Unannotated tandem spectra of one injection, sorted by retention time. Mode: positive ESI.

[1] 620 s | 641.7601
621.3938,880
607.3798,920
563.3575,571
505.3188,531
496.3147,496
447.2786,953
409.2513,563
389.2368,1000
373.2262,853
117.0864,671

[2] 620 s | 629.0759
629.0754,1000
621.4003,76
563.3591,65
505.3198,64
467.2938,55
447.2801,76
438.2752,52
409.2529,54
389.2408,61
380.2316,50

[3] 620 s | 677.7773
677.7717,1000
651.4101,43
482.8071,41
447.2775,64
419.2472,61
409.2542,63
389.2405,43
175.1273,45
117.0863,74
108.0816,42

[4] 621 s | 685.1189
533.3275,787
505.3180,911
475.2906,982
447.2817,971
446.2702,851
438.2739,836
405.2320,907
313.1904,769
186.1189,847
117.0874,1000

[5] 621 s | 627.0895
621.4017,477
563.3578,547
505.3204,1000
447.2799,893
438.2749,550
409.2565,468
389.2395,848
380.2357,469
175.1289,525
117.0885,858

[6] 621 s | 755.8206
755.8185,1000
707.4622,37
707.1254,34
563.3549,33
526.3218,40
417.2538,33
410.2410,36
388.2318,36
175.1286,48
99.0778,36

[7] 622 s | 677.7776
677.7758,1000
621.4030,28
505.3235,26
482.3008,27
453.2812,42
447.2808,37
424.2582,32
395.2425,30
389.2394,38
233.1685,26

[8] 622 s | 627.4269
621.4031,563
563.3608,603
505.3252,710
467.2951,549
447.2817,1000
438.2774,615
409.2553,535
389.2414,778
380.2367,374
117.0882,556

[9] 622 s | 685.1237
533.3333,577
505.3183,600
475.2990,524
447.2794,887
446.7749,555
446.2719,670
438.7717,512
417.2527,579
409.2558,669
380.2348,1000

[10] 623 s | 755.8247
755.8235,1000
483.7886,33
483.2944,35
447.2846,34
424.7614,32
417.2551,32
352.2069,32
175.1289,31
151.0831,36
115.0728,30

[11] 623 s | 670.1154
511.3264,490
505.3280,568
482.3042,638
467.7968,418
453.2803,574
447.2853,737
424.2614,689
419.2516,719
389.2396,463
117.0875,1000

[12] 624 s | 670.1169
482.3034,587
453.2863,768
447.2839,984
424.2641,1000
419.2526,663
395.2442,760
380.2372,649
371.2339,593
366.2247,604
117.0889,936

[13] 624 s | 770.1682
770.1682,1000
726.4633,91
726.1435,74
692.4658,92
621.3981,73
563.3605,88
409.2547,79
389.2448,83
302.1614,94
157.1008,88

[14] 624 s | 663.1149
563.3735,429
505.3250,537
447.2846,534
438.2765,467
390.2494,437
375.2272,595
233.1689,571
175.1305,780
117.0888,516
108.0825,1000

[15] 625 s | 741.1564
741.1567,1000
563.3648,23
447.2873,26
389.2470,26
375.2301,22
374.2151,21
319.1654,24
175.1316,23
117.0891,22
115.0741,28

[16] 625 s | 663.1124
663.1075,1000
491.3116,28
467.3014,28
447.2857,55
433.2746,43
402.2503,31
389.2438,49
117.0890,34
115.0742,33
108.0837,63

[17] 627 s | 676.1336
563.3674,563
535.3352,565
505.3307,749
453.2826,593
447.2873,1000
424.2661,537
419.2595,719
409.2658,540
117.0905,687
115.0733,673

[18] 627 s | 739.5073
736.4836,718
736.1535,956
621.4077,840
548.3425,875
490.3070,1000
447.2886,989
438.2791,944
377.2096,727
133.0851,780
117.0887,713

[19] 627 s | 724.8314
721.8134,667
677.4529,992
497.3148,705
449.2675,586
447.2865,1000
446.2809,715
439.2790,582
433.2786,620
117.0890,798
115.0743,759

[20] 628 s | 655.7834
549.3528,1000
518.3373,657
467.3052,612
447.2920,803
438.2850,610
433.2729,918
431.2790,661
389.2492,869
375.2306,937
175.1317,858

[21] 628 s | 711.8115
711.8102,1000
679.4507,30
563.3714,39
447.2896,38
446.2816,30
417.2588,29
175.1322,29
117.0905,39
108.0848,32
87.0447,34

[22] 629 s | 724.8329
721.1455,662
563.3727,705
497.8150,545
468.2909,682
447.2909,1000
439.2728,560
438.2838,502
409.7649,626
389.2488,586
117.0899,544

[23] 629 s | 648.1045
648.1005,1000
621.4115,46
563.3719,41
505.3311,50
467.3048,37
447.2878,98
409.2607,40
389.2471,75
117.0903,45
99.0809,36

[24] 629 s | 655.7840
467.3054,727
460.2982,898
447.2932,1000
433.2723,736
431.2712,769
402.2542,782
389.2487,861
373.2332,696
313.1924,709
117.0893,759

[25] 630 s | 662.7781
662.7774,1000
518.3390,25
505.3314,24
460.3010,24
433.2727,34
431.2769,37
389.2489,38
375.2354,24
373.2330,23
117.0901,28

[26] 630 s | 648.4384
648.4384,1000
621.4150,35
563.3731,42
505.3324,35
467.3039,32
447.2880,59
409.2642,41
389.2475,49
380.2453,31
117.0902,30

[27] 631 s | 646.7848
622.4153,471
621.4144,856
563.3705,859
505.3319,831
496.3255,541
447.2909,984
409.2634,769
389.2469,1000
351.2229,486
117.0906,733

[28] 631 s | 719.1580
663.4492,902
663.1097,1000
662.7786,924
526.3447,689
497.3210,787
467.3006,818
439.2745,854
381.2360,894
313.1965,720
117.0901,714

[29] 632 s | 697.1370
697.1357,1000
679.4622,40
648.4341,39
467.3019,40
453.2890,38
447.2889,48
438.2858,35
419.2591,39
117.0894,51
115.0746,40

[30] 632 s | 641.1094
505.3329,496
496.3246,344
467.8063,430
467.3051,471
447.2903,631
438.2869,614
409.7670,318
409.2654,724
389.2498,1000
380.2445,383

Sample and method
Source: Mus musculus
MS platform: maXis
Sample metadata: time: day after treatment: d10; treatment stage: Post-treatment; treatment: drinking water only (control); material: feces; method: C18 reverse phase, positive ESI LC-MS/MS
Tags: Metabolomics
Repository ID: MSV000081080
